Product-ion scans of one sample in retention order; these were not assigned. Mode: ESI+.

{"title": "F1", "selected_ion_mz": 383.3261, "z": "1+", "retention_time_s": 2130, "mass_to_charge": [175.087, 189.175, 203.100, 205.171, 247.276, 253.263, 257.256, 259.235, 271.227, 309.324, 323.134, 325.299, 355.355, 365.283], "int": [7, 13, 5, 5, 5, 5, 9, 5, 14, 6, 5, 5, 11, 100]}

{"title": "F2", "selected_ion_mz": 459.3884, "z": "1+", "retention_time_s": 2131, "mass_to_charge": [271.089, 311.150, 327.154, 339.386, 360.936, 398.996, 401.046, 403.265, 416.135, 423.094, 441.289, 442.433, 443.267, 450.727], "int": [9, 6, 7, 9, 8, 13, 9, 100, 6, 7, 63, 48, 6, 15]}

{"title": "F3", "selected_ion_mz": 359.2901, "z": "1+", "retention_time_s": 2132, "mass_to_charge": [95.084, 97.100, 105.068, 109.100, 111.115, 121.063, 123.115, 137.131, 151.146, 221.223, 239.233, 269.962, 318.852, 328.847], "int": [100, 24, 29, 69, 8, 14, 36, 18, 5, 6, 22, 9, 40, 9]}

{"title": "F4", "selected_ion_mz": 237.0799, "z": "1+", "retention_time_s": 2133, "mass_to_charge": [116.966, 134.977, 152.987, 195.033, 237.080], "int": [81, 11, 3, 100, 7]}

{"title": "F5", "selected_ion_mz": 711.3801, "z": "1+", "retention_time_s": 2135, "mass_to_charge": [419.206, 431.257, 523.149, 571.144, 586.646, 591.670, 613.539, 628.860, 651.463, 652.651, 653.474, 667.334, 693.397, 694.322], "int": [14, 26, 20, 24, 15, 19, 32, 14, 29, 41, 100, 32, 84, 17]}

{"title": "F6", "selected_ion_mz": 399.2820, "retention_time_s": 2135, "mass_to_charge": [101.058, 101.095, 109.100, 111.043, 121.063, 129.053, 143.008, 173.093, 199.070, 247.238, 269.186, 299.158, 381.310, 399.284], "int": [4, 3, 3, 10, 3, 7, 5, 4, 33, 3, 4, 9, 20, 100]}

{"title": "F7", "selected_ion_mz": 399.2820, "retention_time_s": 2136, "mass_to_charge": [129.036, 199.122, 247.253, 255.166, 269.097, 271.312, 273.185, 287.251, 299.140, 339.338, 343.226, 363.369, 381.300, 382.353], "int": [4, 15, 4, 22, 3, 3, 10, 3, 100, 7, 3, 4, 56, 4]}

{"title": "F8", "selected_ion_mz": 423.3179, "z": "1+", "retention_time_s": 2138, "mass_to_charge": [195.176, 338.980, 363.278, 365.105, 367.364, 377.362, 379.923, 382.294, 387.390, 405.337, 406.436, 407.177, 411.997, 414.891], "int": [7, 6, 27, 15, 7, 6, 9, 6, 13, 100, 12, 7, 8, 31]}

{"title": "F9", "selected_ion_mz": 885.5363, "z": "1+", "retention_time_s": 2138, "mass_to_charge": [146.815, 184.070, 185.074, 257.224, 267.208, 283.015, 285.216, 330.053, 341.241, 341.300, 394.377, 625.514, 645.926, 798.496], "int": [5, 100, 8, 5, 4, 14, 16, 4, 23, 19, 5, 10, 4, 10]}

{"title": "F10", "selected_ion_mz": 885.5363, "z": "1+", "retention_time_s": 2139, "mass_to_charge": [184.130, 243.163, 341.233, 395.275, 625.531, 798.588, 800.673, 822.195, 826.498, 827.432, 829.482, 832.539, 867.584, 876.802], "int": [3, 3, 17, 2, 100, 9, 6, 2, 5, 2, 3, 3, 3, 4]}

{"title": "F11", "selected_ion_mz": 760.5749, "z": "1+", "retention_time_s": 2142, "mass_to_charge": [183.978, 184.899, 281.036, 283.090, 429.229, 505.153, 547.391, 575.471, 606.703, 619.606, 715.443, 742.556, 743.676], "int": [100, 3, 4, 3, 3, 4, 6, 8, 3, 6, 5, 32, 6]}

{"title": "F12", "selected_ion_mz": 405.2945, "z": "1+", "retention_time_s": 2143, "mass_to_charge": [85.030, 113.083, 127.156, 141.050, 148.988, 247.104, 261.088, 275.093, 279.153, 289.193, 293.203, 345.090, 387.381, 388.292], "int": [22, 53, 53, 21, 17, 51, 100, 83, 21, 51, 40, 15, 36, 14]}

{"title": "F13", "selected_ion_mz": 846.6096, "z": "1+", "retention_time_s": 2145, "mass_to_charge": [562.239, 564.271, 639.515, 661.719, 685.327, 759.464, 761.239, 775.906, 786.383, 787.583, 810.866, 828.665, 837.909, 846.610], "int": [10, 10, 8, 100, 7, 20, 13, 7, 21, 12, 8, 49, 8, 53]}

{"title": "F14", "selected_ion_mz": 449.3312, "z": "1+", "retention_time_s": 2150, "mass_to_charge": [247.082, 283.163, 319.212, 347.111, 364.164, 389.294, 391.225, 393.302, 413.286, 414.194, 417.339, 421.424, 431.196, 432.232], "int": [7, 8, 9, 7, 11, 31, 11, 19, 12, 10, 13, 15, 100, 34]}

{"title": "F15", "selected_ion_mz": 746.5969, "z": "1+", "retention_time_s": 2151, "mass_to_charge": [183.997, 184.802, 339.302, 408.453, 522.427, 547.393, 561.680, 591.401, 605.604, 686.129, 687.379, 688.359, 728.453, 729.531], "int": [100, 3, 3, 2, 2, 10, 7, 2, 24, 3, 4, 2, 18, 10]}

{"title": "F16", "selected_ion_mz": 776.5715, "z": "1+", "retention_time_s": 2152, "mass_to_charge": [184.064, 504.326, 591.582, 633.623, 635.592, 636.558, 648.695, 679.745, 721.697, 731.528, 733.358, 740.396, 758.620, 759.618], "int": [100, 6, 49, 5, 19, 28, 5, 6, 8, 8, 6, 12, 47, 8]}

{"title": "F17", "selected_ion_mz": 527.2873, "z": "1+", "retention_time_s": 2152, "mass_to_charge": [105.035, 109.030, 123.045, 143.050, 145.066, 161.060, 175.076, 175.112, 259.087, 289.098, 321.124, 339.149, 395.211, 527.286], "int": [18, 9, 43, 23, 20, 71, 28, 33, 38, 100, 32, 14, 73, 17]}

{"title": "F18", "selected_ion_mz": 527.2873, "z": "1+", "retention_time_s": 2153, "mass_to_charge": [174.976, 257.195, 259.006, 289.037, 321.073, 357.195, 395.217, 413.178, 471.245, 495.284, 509.390, 510.422, 518.284, 519.179], "int": [4, 5, 7, 100, 87, 8, 37, 13, 3, 30, 21, 5, 8, 7]}

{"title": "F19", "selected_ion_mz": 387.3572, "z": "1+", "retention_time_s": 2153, "mass_to_charge": [95.084, 107.084, 109.100, 121.100, 123.115, 135.115, 147.115, 149.130, 161.130, 163.146, 175.146, 275.233, 287.269, 387.357], "int": [39, 21, 40, 27, 26, 23, 21, 28, 23, 18, 23, 17, 26, 100]}

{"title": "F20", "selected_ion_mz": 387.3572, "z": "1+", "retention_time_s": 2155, "mass_to_charge": [179.078, 193.141, 207.209, 219.172, 221.249, 233.221, 243.140, 247.181, 259.239, 261.223, 275.234, 287.229, 301.299, 369.305], "int": [7, 9, 9, 11, 10, 19, 9, 8, 9, 10, 12, 29, 9, 100]}

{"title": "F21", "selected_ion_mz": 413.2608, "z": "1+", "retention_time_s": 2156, "mass_to_charge": [129.108, 255.129, 269.240, 273.197, 287.263, 301.138, 302.291, 335.354, 353.217, 355.236, 357.181, 377.396, 395.331, 396.394], "int": [12, 48, 43, 10, 16, 100, 8, 6, 9, 19, 8, 7, 56, 17]}

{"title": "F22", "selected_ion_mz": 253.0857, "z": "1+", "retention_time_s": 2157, "mass_to_charge": [95.084, 108.925, 109.100, 116.966, 126.935, 132.961, 150.953, 168.981, 193.000, 195.033, 211.027, 229.920, 235.165, 239.915], "int": [15, 71, 12, 56, 18, 24, 17, 100, 18, 46, 11, 81, 10, 23]}

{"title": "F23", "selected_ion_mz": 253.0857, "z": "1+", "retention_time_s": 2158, "mass_to_charge": [137.064, 153.156, 169.070, 179.101, 193.038, 195.001, 197.181, 207.089, 209.149, 210.923, 217.211, 225.160, 235.156, 236.124], "int": [5, 4, 6, 5, 39, 100, 8, 9, 4, 62, 19, 9, 68, 5]}

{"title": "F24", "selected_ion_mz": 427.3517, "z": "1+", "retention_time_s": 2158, "mass_to_charge": [101.058, 111.043, 129.053, 147.063, 269.206, 427.348], "int": [6, 11, 7, 1, 1, 100]}

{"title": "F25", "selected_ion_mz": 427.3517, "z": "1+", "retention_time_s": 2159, "mass_to_charge": [111.016, 129.045, 141.053, 269.131, 287.174, 367.065, 409.254, 410.295], "int": [4, 13, 3, 100, 27, 2, 8, 4]}

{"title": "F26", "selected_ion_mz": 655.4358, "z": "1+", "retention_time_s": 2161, "mass_to_charge": [311.284, 327.153, 449.306, 461.212, 535.327, 570.186, 595.512, 597.318, 599.385, 619.116, 633.350, 637.760, 638.423, 639.077], "int": [23, 18, 17, 17, 16, 22, 15, 24, 66, 18, 13, 44, 100, 33]}

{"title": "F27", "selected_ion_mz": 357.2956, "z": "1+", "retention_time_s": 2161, "mass_to_charge": [115.037, 227.922, 237.917, 265.938, 267.964, 287.002, 298.842, 316.853, 317.854, 326.849], "int": [16, 14, 3, 2, 33, 6, 4, 100, 5, 22]}

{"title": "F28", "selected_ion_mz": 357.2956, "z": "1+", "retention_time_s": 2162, "mass_to_charge": [114.998, 133.008, 215.143, 227.150, 245.129, 265.314, 269.234, 297.241, 299.172, 313.189, 321.231, 329.242, 339.177, 340.293], "int": [30, 14, 6, 16, 100, 6, 7, 4, 4, 7, 3, 4, 29, 9]}

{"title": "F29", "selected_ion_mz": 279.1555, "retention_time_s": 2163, "mass_to_charge": [109.110, 149.045, 166.954, 175.150, 195.157, 205.060, 207.188, 219.188, 220.099, 233.235, 238.038, 243.152, 261.219, 279.155], "int": [4, 26, 20, 7, 4, 100, 3, 4, 5, 8, 4, 4, 18, 16]}

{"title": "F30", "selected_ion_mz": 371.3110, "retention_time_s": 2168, "mass_to_charge": [110.979, 128.965, 146.964, 195.010, 241.091, 259.118, 268.299, 295.067, 311.138, 329.013, 330.048, 353.177, 354.356, 355.059], "int": [3, 24, 21, 7, 33, 100, 2, 3, 5, 38, 3, 15, 6, 30]}

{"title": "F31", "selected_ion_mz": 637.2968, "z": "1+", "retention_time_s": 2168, "mass_to_charge": [184.071, 185.074, 337.019, 393.081, 469.110, 525.172, 581.234, 637.295], "int": [27, 4, 7, 15, 4, 38, 100, 15]}

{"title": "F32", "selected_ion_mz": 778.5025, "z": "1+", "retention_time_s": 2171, "mass_to_charge": [184.002, 512.221, 593.711, 595.693, 632.179, 637.590, 654.613, 679.278, 693.073, 719.622, 735.527, 742.461, 760.550, 761.572], "int": [69, 15, 15, 27, 14, 31, 13, 14, 37, 45, 46, 16, 100, 16]}

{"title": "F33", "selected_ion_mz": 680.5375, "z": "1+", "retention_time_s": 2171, "mass_to_charge": [184.070, 250.249, 256.260, 262.249, 264.984, 280.260], "int": [2, 12, 2, 100, 8, 12]}

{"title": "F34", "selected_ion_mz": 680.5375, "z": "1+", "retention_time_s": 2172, "mass_to_charge": [262.207, 469.269, 482.524, 491.487, 495.466, 500.527, 501.455, 506.472, 518.537, 619.994, 621.413, 637.031, 662.436, 663.387], "int": [65, 3, 5, 3, 2, 100, 3, 2, 32, 2, 4, 3, 5, 7]}

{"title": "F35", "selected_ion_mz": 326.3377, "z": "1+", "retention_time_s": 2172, "mass_to_charge": [233.033, 326.337], "int": [1, 100]}

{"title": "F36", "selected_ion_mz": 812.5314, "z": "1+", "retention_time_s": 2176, "mass_to_charge": [184.092, 208.011, 605.738, 627.656, 645.663, 671.756, 714.730, 725.549, 727.429, 753.597, 756.551, 769.620, 794.646, 795.482], "int": [16, 81, 100, 51, 19, 11, 39, 91, 11, 46, 17, 16, 34, 12]}

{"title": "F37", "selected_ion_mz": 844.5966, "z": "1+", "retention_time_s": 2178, "mass_to_charge": [184.057, 508.502, 659.613, 684.527, 702.477, 757.466, 759.404, 784.441, 785.669, 801.597, 808.718, 826.585, 827.510, 835.344], "int": [15, 18, 100, 11, 15, 11, 10, 15, 25, 12, 17, 97, 12, 13]}

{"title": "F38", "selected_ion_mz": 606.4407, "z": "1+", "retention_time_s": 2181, "mass_to_charge": [184.017, 265.269, 366.327, 480.719, 520.823, 546.433, 552.343, 570.334, 588.494, 589.379, 597.423, 606.435], "int": [100, 3, 3, 2, 6, 4, 2, 3, 39, 4, 3, 35]}

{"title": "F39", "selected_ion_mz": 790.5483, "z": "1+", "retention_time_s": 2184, "mass_to_charge": [184.126, 436.259, 462.165, 577.706, 591.396, 605.605, 606.937, 667.631, 712.304, 731.409, 745.837, 748.500, 772.832, 773.638], "int": [6, 3, 5, 3, 14, 100, 4, 4, 3, 4, 5, 4, 15, 14]}

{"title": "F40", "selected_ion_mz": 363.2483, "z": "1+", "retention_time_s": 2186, "mass_to_charge": [149.036, 195.082, 247.015, 265.131, 277.982, 289.173, 302.975, 305.123, 314.275, 327.296, 335.401, 345.189, 346.218, 355.217], "int": [18, 3, 100, 25, 3, 3, 5, 4, 2, 5, 2, 24, 9, 2]}

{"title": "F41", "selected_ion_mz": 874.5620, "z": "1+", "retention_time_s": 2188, "mass_to_charge": [590.223, 676.608, 689.699, 786.957, 787.588, 789.402, 801.026, 814.525, 815.683, 831.009, 856.726, 857.781, 865.001, 865.807], "int": [24, 7, 100, 6, 30, 30, 6, 9, 15, 7, 40, 11, 19, 15]}

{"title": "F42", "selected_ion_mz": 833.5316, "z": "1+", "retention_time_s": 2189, "mass_to_charge": [154.019, 157.067, 163.111, 184.070, 185.075, 212.890, 219.172, 237.828, 384.699, 692.134, 746.470, 760.582], "int": [4, 5, 6, 100, 10, 4, 7, 5, 5, 5, 38, 5]}

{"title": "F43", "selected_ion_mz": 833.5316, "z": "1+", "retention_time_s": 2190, "mass_to_charge": [356.128, 521.337, 592.316, 648.411, 746.604, 760.511, 770.577, 773.198, 774.624, 790.505, 803.366, 814.608, 815.678, 816.734], "int": [19, 10, 10, 32, 100, 9, 38, 12, 31, 9, 11, 8, 39, 12]}

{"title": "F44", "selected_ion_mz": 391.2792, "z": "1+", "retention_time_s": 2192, "mass_to_charge": [113.046, 148.926, 166.950, 261.040, 279.094, 373.260], "int": [27, 80, 17, 24, 100, 3]}

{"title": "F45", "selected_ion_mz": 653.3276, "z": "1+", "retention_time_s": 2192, "mass_to_charge": [117.008, 189.028, 211.049, 241.059, 245.090, 323.173, 353.183, 361.091, 383.193, 391.102, 401.203, 417.153, 447.163, 653.328], "int": [49, 17, 11, 18, 41, 22, 62, 15, 33, 53, 17, 22, 100, 51]}

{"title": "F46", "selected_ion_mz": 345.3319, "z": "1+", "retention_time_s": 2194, "mass_to_charge": [75.039, 93.047, 99.058, 253.261, 271.126, 275.238, 283.279, 285.277, 286.219, 287.165, 301.221, 302.112, 327.285, 328.216], "int": [19, 78, 3, 16, 4, 4, 4, 5, 3, 3, 3, 4, 100, 12]}

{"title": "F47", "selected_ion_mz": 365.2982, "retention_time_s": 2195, "mass_to_charge": [97.100, 102.124, 109.100, 123.115, 149.131, 185.040, 203.050, 219.817, 224.974, 264.262, 280.855, 334.305, 335.309, 365.297], "int": [1, 1, 3, 2, 1, 2, 4, 1, 1, 1, 1, 3, 7, 100]}

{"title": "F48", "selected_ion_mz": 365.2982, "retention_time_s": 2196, "mass_to_charge": [147.112, 245.133, 248.110, 267.243, 305.130, 319.283, 329.225, 330.350, 335.326, 338.011, 347.254, 348.428, 355.844, 357.131], "int": [6, 6, 6, 7, 20, 11, 13, 6, 27, 7, 100, 22, 9, 7]}

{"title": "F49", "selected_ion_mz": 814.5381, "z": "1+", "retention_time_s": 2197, "mass_to_charge": [184.105, 607.453, 629.594, 631.479, 673.685, 691.537, 716.660, 727.685, 729.115, 755.512, 756.459, 778.804, 796.602, 797.505], "int": [76, 17, 37, 26, 15, 15, 32, 46, 25, 81, 19, 22, 100, 27]}

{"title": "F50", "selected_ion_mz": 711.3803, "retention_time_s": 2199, "mass_to_charge": [367.027, 591.446, 613.270, 626.322, 629.405, 651.454, 653.389, 665.649, 667.388, 668.186, 674.964, 692.713, 693.533, 694.496], "int": [3, 4, 6, 7, 2, 4, 100, 3, 4, 2, 3, 4, 14, 5]}

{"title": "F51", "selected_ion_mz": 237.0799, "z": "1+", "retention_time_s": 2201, "mass_to_charge": [116.966, 134.977, 152.987, 195.033, 237.080], "int": [80, 11, 3, 100, 7]}

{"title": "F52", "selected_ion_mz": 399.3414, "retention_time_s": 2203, "mass_to_charge": [98.983, 101.058, 101.095, 111.043, 129.053, 143.008, 199.070, 243.096, 296.290, 299.157, 314.896, 315.898, 353.313, 381.310], "int": [7, 18, 13, 33, 24, 20, 100, 4, 4, 25, 5, 5, 4, 8]}

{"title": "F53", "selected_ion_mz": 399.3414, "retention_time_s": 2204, "mass_to_charge": [129.011, 199.061, 255.159, 273.178, 299.151, 339.316, 381.320, 382.243], "int": [4, 13, 33, 7, 100, 4, 61, 3]}

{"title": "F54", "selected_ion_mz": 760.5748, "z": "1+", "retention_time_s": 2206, "mass_to_charge": [184.030, 185.013, 281.048, 283.074, 504.166, 505.158, 547.180, 575.609, 606.622, 675.318, 701.564, 725.299, 742.588, 743.641], "int": [100, 4, 3, 2, 3, 3, 3, 11, 3, 3, 2, 6, 23, 9]}

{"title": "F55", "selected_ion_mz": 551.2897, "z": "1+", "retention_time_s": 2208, "mass_to_charge": [97.100, 207.981, 208.981, 223.975, 224.976, 249.990, 250.991, 269.001, 278.983, 280.001, 281.001, 299.012, 477.253, 551.289], "int": [10, 15, 62, 17, 62, 19, 74, 19, 7, 16, 60, 14, 14, 100]}

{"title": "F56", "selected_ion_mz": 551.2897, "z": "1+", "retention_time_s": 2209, "mass_to_charge": [281.093, 334.265, 395.683, 461.267, 466.263, 467.081, 477.358, 491.296, 493.232, 495.333, 509.277, 532.861, 533.641, 534.507], "int": [21, 18, 15, 15, 24, 18, 80, 51, 50, 21, 23, 52, 100, 25]}

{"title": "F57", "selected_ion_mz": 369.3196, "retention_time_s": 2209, "mass_to_charge": [324.321, 327.073, 369.319], "int": [8, 5, 100]}

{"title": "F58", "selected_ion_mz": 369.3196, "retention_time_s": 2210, "mass_to_charge": [155.188, 161.139, 197.213, 233.230, 235.195, 257.245, 281.185, 309.238, 311.094, 313.264, 327.155, 351.223, 352.151, 369.324], "int": [2, 2, 6, 2, 2, 2, 5, 2, 2, 3, 16, 14, 2, 100]}

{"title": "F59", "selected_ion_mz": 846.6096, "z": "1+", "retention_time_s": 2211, "mass_to_charge": [502.270, 564.259, 661.674, 677.098, 714.628, 759.585, 761.440, 783.606, 786.603, 787.595, 810.666, 818.800, 828.710, 829.519], "int": [8, 9, 100, 9, 8, 17, 14, 16, 7, 48, 18, 10, 36, 13]}

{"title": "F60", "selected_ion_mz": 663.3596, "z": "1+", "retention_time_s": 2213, "mass_to_charge": [123.116, 124.998, 184.070, 185.074, 399.146, 439.194, 490.352, 495.257, 512.375, 527.291, 551.320, 599.513, 605.306], "int": [3, 2, 100, 15, 4, 3, 3, 19, 2, 16, 13, 2, 81]}

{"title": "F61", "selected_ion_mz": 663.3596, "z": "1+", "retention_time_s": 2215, "mass_to_charge": [184.009, 185.166, 399.151, 491.438, 527.448, 551.507, 577.758, 603.578, 605.373, 607.411, 633.370, 645.515, 646.378], "int": [7, 3, 2, 2, 6, 5, 3, 3, 100, 31, 3, 8, 2]}

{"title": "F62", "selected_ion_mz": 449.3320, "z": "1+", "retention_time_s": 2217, "mass_to_charge": [255.298, 309.251, 315.305, 335.332, 349.814, 377.368, 389.322, 391.406, 393.155, 417.247, 430.790, 433.305, 438.431, 440.931], "int": [17, 18, 30, 26, 16, 21, 100, 32, 46, 21, 28, 20, 23, 22]}

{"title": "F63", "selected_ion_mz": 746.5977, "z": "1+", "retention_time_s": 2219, "mass_to_charge": [183.986, 185.102, 474.332, 547.400, 561.401, 605.518, 631.328, 649.716, 661.318, 686.398, 687.508, 711.615, 728.548, 729.557], "int": [100, 2, 4, 5, 3, 25, 2, 2, 3, 4, 5, 3, 13, 11]}

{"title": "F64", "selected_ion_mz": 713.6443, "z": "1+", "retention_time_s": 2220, "mass_to_charge": [369.010, 503.351, 573.581, 615.491, 628.474, 653.400, 654.325, 655.483, 669.302, 671.367, 681.675, 686.330, 695.595, 696.551], "int": [48, 23, 22, 19, 47, 29, 16, 45, 16, 25, 17, 16, 82, 100]}

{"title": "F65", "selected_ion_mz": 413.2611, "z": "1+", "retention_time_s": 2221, "mass_to_charge": [129.035, 255.153, 269.202, 273.132, 287.299, 301.147, 309.093, 353.083, 355.043, 369.432, 371.091, 395.305, 396.347, 413.264], "int": [3, 17, 12, 5, 4, 21, 2, 6, 3, 4, 3, 15, 13, 100]}

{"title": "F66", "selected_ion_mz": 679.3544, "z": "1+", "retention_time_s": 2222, "mass_to_charge": [128.951, 133.083, 184.071, 185.077, 207.923, 252.267, 267.861, 275.101, 397.231, 532.771, 621.291, 661.455], "int": [6, 9, 100, 5, 6, 5, 6, 6, 8, 6, 9, 11]}

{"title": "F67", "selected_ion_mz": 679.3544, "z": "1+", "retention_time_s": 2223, "mass_to_charge": [184.086, 489.274, 511.182, 543.364, 593.970, 619.060, 619.703, 621.288, 641.471, 651.813, 660.674, 661.507, 662.457, 668.387], "int": [10, 13, 8, 9, 10, 43, 13, 46, 10, 9, 26, 82, 100, 15]}

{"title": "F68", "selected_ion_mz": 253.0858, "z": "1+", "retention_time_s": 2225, "mass_to_charge": [95.084, 108.925, 109.100, 116.966, 126.935, 132.961, 150.953, 168.981, 192.999, 195.033, 196.165, 211.026, 229.920, 239.915], "int": [8, 66, 11, 51, 13, 21, 15, 100, 12, 46, 7, 7, 63, 17]}

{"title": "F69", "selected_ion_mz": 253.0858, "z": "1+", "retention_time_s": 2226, "mass_to_charge": [111.041, 169.037, 174.940, 177.078, 192.949, 193.902, 194.970, 207.237, 211.008, 217.174, 225.088, 226.862, 235.118, 236.203], "int": [4, 6, 2, 3, 28, 3, 100, 8, 71, 16, 4, 3, 82, 5]}

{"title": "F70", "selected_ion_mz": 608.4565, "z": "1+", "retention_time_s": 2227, "mass_to_charge": [183.971, 548.190, 572.366, 573.206, 590.395, 591.422], "int": [100, 3, 3, 2, 8, 18]}

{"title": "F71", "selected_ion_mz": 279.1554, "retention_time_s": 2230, "mass_to_charge": [119.156, 123.051, 149.081, 167.035, 191.165, 205.094, 217.077, 223.238, 233.151, 234.180, 237.019, 243.208, 261.242, 262.191], "int": [6, 8, 21, 30, 7, 100, 4, 5, 4, 7, 4, 13, 68, 8]}

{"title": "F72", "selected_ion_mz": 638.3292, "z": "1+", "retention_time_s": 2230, "mass_to_charge": [133.085, 184.070, 311.289, 337.019, 339.320, 377.089, 393.080, 394.084, 470.115, 525.170, 526.175, 581.233, 582.237, 621.301], "int": [3, 4, 3, 5, 3, 3, 13, 9, 4, 12, 31, 12, 100, 17]}

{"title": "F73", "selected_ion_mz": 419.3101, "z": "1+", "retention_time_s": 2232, "mass_to_charge": [97.896, 109.100, 117.068, 120.073, 123.908, 137.988, 149.021, 203.839, 419.312], "int": [4, 6, 12, 5, 5, 5, 100, 6, 18]}

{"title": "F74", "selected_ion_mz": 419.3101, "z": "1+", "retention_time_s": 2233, "mass_to_charge": [127.031, 148.937, 166.998, 265.302, 275.084, 293.119, 326.856, 345.243, 358.975, 374.805, 383.276, 391.911, 401.260, 402.331], "int": [58, 12, 3, 4, 100, 70, 3, 4, 7, 4, 6, 3, 30, 11]}

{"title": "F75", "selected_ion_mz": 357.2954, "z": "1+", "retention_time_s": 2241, "mass_to_charge": [115.038, 227.922, 237.918, 265.938, 267.964, 279.952, 287.005, 298.844, 316.854, 317.857, 326.849], "int": [25, 12, 5, 3, 30, 3, 4, 3, 100, 4, 21]}

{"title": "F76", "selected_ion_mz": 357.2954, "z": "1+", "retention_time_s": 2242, "mass_to_charge": [114.977, 133.083, 227.145, 245.117, 296.238, 296.963, 299.277, 301.260, 311.372, 313.182, 315.172, 325.280, 339.238, 340.178], "int": [44, 14, 16, 100, 3, 3, 5, 5, 3, 5, 5, 6, 27, 3]}

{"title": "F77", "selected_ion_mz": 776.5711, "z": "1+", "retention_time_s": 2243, "mass_to_charge": [184.067, 392.268, 450.520, 591.559, 607.382, 627.258, 630.614, 652.794, 675.657, 716.452, 717.395, 740.802, 758.621, 759.565], "int": [100, 5, 5, 43, 5, 5, 6, 5, 5, 5, 5, 6, 67, 14]}

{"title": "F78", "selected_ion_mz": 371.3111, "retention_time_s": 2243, "mass_to_charge": [111.043, 116.966, 129.053, 159.013, 192.894, 195.033, 268.946, 310.992, 329.002, 353.039], "int": [5, 14, 4, 2, 2, 100, 7, 9, 11, 3]}

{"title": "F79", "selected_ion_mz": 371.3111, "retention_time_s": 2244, "mass_to_charge": [111.080, 129.084, 147.079, 195.126, 209.233, 241.142, 259.175, 279.277, 295.113, 311.045, 329.029, 353.268, 354.282, 355.126], "int": [12, 21, 24, 13, 5, 36, 100, 9, 5, 6, 46, 19, 5, 24]}

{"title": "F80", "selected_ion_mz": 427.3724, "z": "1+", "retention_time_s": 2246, "mass_to_charge": [101.058, 106.863, 111.043, 123.115, 129.053, 147.062, 184.071, 212.227, 258.297, 269.207, 315.947, 324.324, 385.425, 409.357], "int": [47, 2, 100, 3, 64, 5, 3, 2, 2, 5, 2, 3, 2, 2]}

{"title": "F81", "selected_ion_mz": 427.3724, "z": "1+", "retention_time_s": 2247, "mass_to_charge": [111.056, 129.018, 269.132, 287.189, 367.167, 409.466, 410.438], "int": [3, 14, 100, 24, 2, 7, 4]}

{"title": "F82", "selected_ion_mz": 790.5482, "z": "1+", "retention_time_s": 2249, "mass_to_charge": [184.033, 185.089, 437.449, 441.260, 463.247, 591.387, 605.663, 649.886, 727.307, 731.515, 754.787, 756.739, 772.542, 773.519], "int": [9, 4, 4, 3, 4, 7, 100, 8, 5, 7, 4, 4, 34, 8]}

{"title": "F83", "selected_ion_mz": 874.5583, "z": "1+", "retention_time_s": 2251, "mass_to_charge": [524.565, 590.359, 614.531, 689.677, 716.500, 754.652, 776.764, 787.516, 789.498, 815.737, 831.534, 851.323, 856.646, 865.153], "int": [6, 11, 6, 100, 5, 14, 6, 23, 36, 15, 6, 7, 13, 9]}

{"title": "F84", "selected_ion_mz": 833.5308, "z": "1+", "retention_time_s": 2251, "mass_to_charge": [109.933, 133.083, 184.070, 185.073, 219.172, 234.060, 290.161, 344.780, 510.764, 589.982, 604.250, 640.230, 746.467], "int": [3, 3, 100, 12, 11, 4, 3, 4, 4, 4, 4, 3, 31]}

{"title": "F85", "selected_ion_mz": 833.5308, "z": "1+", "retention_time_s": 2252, "mass_to_charge": [356.058, 486.263, 558.356, 648.163, 746.614, 757.390, 770.599, 774.580, 775.447, 777.379, 797.407, 815.484, 816.496, 833.525], "int": [9, 9, 9, 20, 100, 10, 10, 38, 10, 8, 13, 27, 25, 94]}

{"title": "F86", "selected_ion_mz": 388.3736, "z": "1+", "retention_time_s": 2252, "mass_to_charge": [91.053, 105.985, 130.109, 133.084, 260.198, 296.327, 311.157, 375.914, 380.670], "int": [62, 12, 13, 56, 15, 100, 16, 16, 14]}

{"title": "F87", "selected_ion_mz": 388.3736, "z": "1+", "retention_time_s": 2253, "mass_to_charge": [159.112, 311.253, 314.297, 325.155, 328.097, 330.277, 343.118, 353.249, 370.289, 371.254, 378.702], "int": [2, 2, 3, 3, 3, 4, 3, 3, 20, 100, 2]}

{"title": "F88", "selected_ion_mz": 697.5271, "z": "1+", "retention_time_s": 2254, "mass_to_charge": [365.251, 556.644, 577.633, 579.733, 599.554, 612.460, 620.421, 637.208, 638.543, 639.488, 644.698, 652.753, 679.610, 680.507], "int": [16, 25, 24, 11, 100, 10, 12, 33, 24, 21, 10, 16, 61, 33]}

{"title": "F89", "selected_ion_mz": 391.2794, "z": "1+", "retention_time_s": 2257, "mass_to_charge": [113.040, 148.960, 166.969, 251.133, 261.007, 279.079, 373.313, 374.310], "int": [29, 83, 20, 2, 19, 100, 8, 2]}

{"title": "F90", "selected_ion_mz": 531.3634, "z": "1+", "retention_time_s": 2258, "mass_to_charge": [229.957, 337.333, 385.433, 401.375, 446.471, 471.215, 473.269, 486.571, 488.406, 496.551, 509.985, 511.191, 513.421, 514.603], "int": [14, 12, 15, 12, 11, 15, 26, 12, 28, 30, 9, 10, 100, 25]}

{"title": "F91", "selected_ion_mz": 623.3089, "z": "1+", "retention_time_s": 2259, "mass_to_charge": [147.115, 148.118, 189.161, 244.994, 295.105, 296.108, 377.086, 378.089, 379.092, 433.147, 434.151, 435.153, 567.247, 623.308], "int": [2, 1, 1, 1, 1, 1, 1, 1, 1, 4, 12, 12, 1, 100]}

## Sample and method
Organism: Homo sapiens
Mass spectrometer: LTQ Orbitrap Velos
Study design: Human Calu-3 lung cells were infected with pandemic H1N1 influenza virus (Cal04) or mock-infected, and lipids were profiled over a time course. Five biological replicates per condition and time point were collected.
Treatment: pandemic H1N1 influenza virus (Cal04)
Strain: Calu-3
Material: cultured lung cells, lipid extract
Extract: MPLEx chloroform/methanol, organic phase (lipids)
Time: 36 h
Method: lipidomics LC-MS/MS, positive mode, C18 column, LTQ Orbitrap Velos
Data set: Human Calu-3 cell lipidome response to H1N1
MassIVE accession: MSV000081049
